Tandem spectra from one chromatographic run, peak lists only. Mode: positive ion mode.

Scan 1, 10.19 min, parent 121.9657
peaks = [
    (81.042,63),
    (111.061,63),
    (121.965,999)
]

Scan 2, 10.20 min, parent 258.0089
peaks = [
    (87.977,231),
    (90.978,999),
    (104.008,119),
    (105.013,58),
    (120.984,51),
    (147.014,283),
    (148.009,54),
    (155.949,63),
    (158.107,41),
    (171.991,56),
    (173.098,44),
    (189.012,44),
    (189.049,66),
    (190.022,295),
    (190.906,61),
    (240.113,63),
    (240.273,63),
    (244.166,49)
]

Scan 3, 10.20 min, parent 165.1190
peaks = [
    (83.063,32),
    (107.060,69),
    (116.951,40),
    (123.040,33),
    (124.087,999),
    (125.079,59),
    (138.075,41),
    (147.074,42),
    (147.090,36),
    (148.086,194),
    (149.068,31),
    (149.087,58)
]

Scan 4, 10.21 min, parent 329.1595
peaks = [
    (90.977,265),
    (92.988,59),
    (148.005,81),
    (158.965,278),
    (172.993,51),
    (191.908,71),
    (192.038,79),
    (197.078,69),
    (213.003,77),
    (241.100,63),
    (253.192,57),
    (255.136,57),
    (268.159,63),
    (283.153,83),
    (293.226,85),
    (303.956,61),
    (327.139,73),
    (329.158,999)
]

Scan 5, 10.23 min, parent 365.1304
peaks = [
    (87.978,38),
    (90.977,458),
    (153.090,40),
    (158.964,326),
    (167.047,47),
    (176.970,55),
    (195.066,44),
    (213.042,36),
    (226.949,431),
    (278.154,35),
    (296.053,51),
    (299.157,35),
    (308.340,66),
    (319.060,35),
    (320.066,38),
    (363.174,84),
    (363.218,44),
    (365.136,999)
]

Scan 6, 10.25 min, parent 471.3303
peaks = [
    (82.944,99),
    (100.115,83),
    (137.105,88),
    (147.016,75),
    (153.090,52),
    (158.973,68),
    (191.017,83),
    (215.000,50),
    (233.006,74),
    (236.127,66),
    (302.961,63),
    (333.092,53),
    (336.983,52),
    (341.114,57),
    (451.385,64),
    (468.266,64),
    (469.345,72),
    (471.332,999)
]

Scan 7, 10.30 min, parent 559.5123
peaks = [
    (88.049,31),
    (121.059,28),
    (158.958,25),
    (195.060,30),
    (216.921,30),
    (226.950,81),
    (253.139,33),
    (291.141,25),
    (295.895,33),
    (305.151,34),
    (322.041,40),
    (355.191,31),
    (403.279,27),
    (515.309,66),
    (556.364,27),
    (557.394,32),
    (557.544,41),
    (559.515,999)
]

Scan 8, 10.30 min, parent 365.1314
peaks = [
    (90.977,456),
    (91.978,51),
    (95.090,40),
    (107.086,59),
    (158.003,54),
    (158.965,452),
    (159.090,42),
    (159.198,61),
    (159.969,88),
    (192.011,42),
    (226.833,56),
    (226.952,533),
    (229.080,67),
    (243.101,52),
    (289.138,46),
    (363.250,142),
    (363.298,44),
    (365.137,999)
]

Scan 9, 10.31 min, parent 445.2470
peaks = [
    (90.975,140),
    (172.975,99),
    (226.953,348),
    (233.024,79),
    (237.154,76),
    (253.142,111),
    (263.956,234),
    (299.007,79),
    (315.103,88),
    (331.945,172),
    (371.938,79),
    (389.165,102),
    (399.239,365),
    (442.937,79),
    (443.130,85),
    (443.251,184),
    (443.334,824),
    (445.245,999)
]

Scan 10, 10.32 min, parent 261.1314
peaks = [
    (87.977,37),
    (90.975,144),
    (92.979,64),
    (126.003,41),
    (126.026,129),
    (134.097,41),
    (157.124,52),
    (162.106,39),
    (169.089,60),
    (171.137,39),
    (195.005,45),
    (202.129,52),
    (204.119,49),
    (230.140,58),
    (234.144,71),
    (261.132,999)
]

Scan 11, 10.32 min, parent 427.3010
peaks = [
    (87.975,83),
    (90.977,221),
    (101.059,50),
    (109.099,57),
    (135.085,58),
    (158.962,177),
    (222.980,69),
    (226.954,539),
    (231.112,50),
    (237.141,57),
    (280.003,60),
    (290.988,50),
    (295.899,48),
    (317.116,51),
    (357.205,64),
    (425.139,55),
    (425.233,179),
    (427.303,999)
]

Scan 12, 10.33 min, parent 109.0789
peaks = [
    (80.093,58),
    (87.076,51),
    (109.077,999)
]

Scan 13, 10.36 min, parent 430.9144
peaks = [
    (90.976,441),
    (131.014,70),
    (148.012,65),
    (158.963,247),
    (165.009,65),
    (165.838,59),
    (191.898,55),
    (217.950,78),
    (218.918,57),
    (224.983,55),
    (226.949,999),
    (254.133,55),
    (297.145,57),
    (393.296,55),
    (428.229,65),
    (428.304,99),
    (428.391,63),
    (429.282,773)
]

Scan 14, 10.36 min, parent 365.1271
peaks = [
    (90.977,522),
    (152.965,135),
    (158.963,999),
    (162.995,82),
    (221.114,72),
    (226.953,914),
    (227.956,117),
    (230.786,80),
    (237.081,77),
    (240.061,77),
    (243.093,159),
    (279.155,69),
    (299.133,77),
    (300.981,87),
    (310.177,72),
    (318.154,69),
    (329.189,111),
    (363.213,201)
]

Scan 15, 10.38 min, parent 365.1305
peaks = [
    (90.975,999),
    (114.030,132),
    (123.034,244),
    (158.966,872),
    (162.983,132),
    (163.002,205),
    (173.983,122),
    (179.063,200),
    (226.954,950),
    (227.089,175),
    (227.953,200),
    (231.101,102),
    (277.157,180),
    (295.148,132),
    (312.176,127),
    (361.367,117),
    (363.175,229),
    (363.231,112)
]

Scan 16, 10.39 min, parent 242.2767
peaks = [
    (85.103,227),
    (87.976,216),
    (90.975,247),
    (107.967,999),
    (152.969,227),
    (172.984,216),
    (175.112,237),
    (175.953,536),
    (182.047,247),
    (186.106,216),
    (195.966,577),
    (220.975,196),
    (225.123,185)
]

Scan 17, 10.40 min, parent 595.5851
peaks = [
    (90.978,156),
    (158.961,97),
    (169.091,109),
    (195.970,231),
    (216.938,106),
    (217.950,119),
    (226.946,278),
    (235.964,206),
    (263.959,197),
    (291.198,103),
    (300.951,181),
    (331.944,312),
    (368.954,206),
    (386.959,256),
    (436.936,200),
    (504.925,999),
    (505.933,244),
    (527.267,119)
]

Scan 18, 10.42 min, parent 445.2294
peaks = [
    (147.012,268),
    (152.965,222),
    (183.022,201),
    (195.975,237),
    (211.098,201),
    (213.978,160),
    (226.950,366),
    (253.888,180),
    (263.954,278),
    (303.947,155),
    (327.100,160),
    (331.944,536),
    (333.097,232),
    (344.223,155),
    (399.187,201),
    (399.237,304),
    (399.961,201),
    (443.337,999)
]

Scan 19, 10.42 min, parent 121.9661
peaks = [
    (98.951,113),
    (121.965,999)
]

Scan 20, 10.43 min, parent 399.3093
peaks = [
    (106.964,59),
    (107.966,65),
    (111.058,55),
    (138.950,55),
    (154.056,59),
    (158.962,55),
    (191.014,61),
    (195.968,139),
    (201.090,69),
    (209.083,78),
    (226.171,65),
    (226.945,118),
    (263.956,69),
    (325.148,76),
    (333.095,59),
    (397.175,86),
    (397.279,53),
    (399.308,999)
]

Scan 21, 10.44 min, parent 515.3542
peaks = [
    (148.968,82),
    (158.961,111),
    (164.005,60),
    (193.999,53),
    (197.079,92),
    (226.963,53),
    (243.937,85),
    (263.919,70),
    (263.965,72),
    (283.260,65),
    (311.007,63),
    (399.922,56),
    (426.912,63),
    (469.160,60),
    (469.312,68),
    (512.505,142),
    (513.337,67),
    (515.356,999)
]

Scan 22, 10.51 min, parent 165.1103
peaks = [
    (84.045,36),
    (108.003,50),
    (123.093,117),
    (124.087,999),
    (125.070,62),
    (125.093,44),
    (125.933,35),
    (137.110,36),
    (147.080,31),
    (148.084,56),
    (150.054,36),
    (155.878,31),
    (165.113,688)
]

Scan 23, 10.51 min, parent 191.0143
peaks = [
    (87.958,87),
    (87.977,162),
    (104.009,999),
    (105.003,303),
    (107.058,72),
    (122.020,81),
    (134.081,91),
    (147.014,137),
    (175.091,72),
    (189.098,53)
]

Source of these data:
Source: Homo sapiens
Mass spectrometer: impact
Material: feces
Clinical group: healthy
Time: day 18
Method: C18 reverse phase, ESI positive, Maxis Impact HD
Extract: ethanol-water (9:1)
Data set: Malawi Legume Study
MassIVE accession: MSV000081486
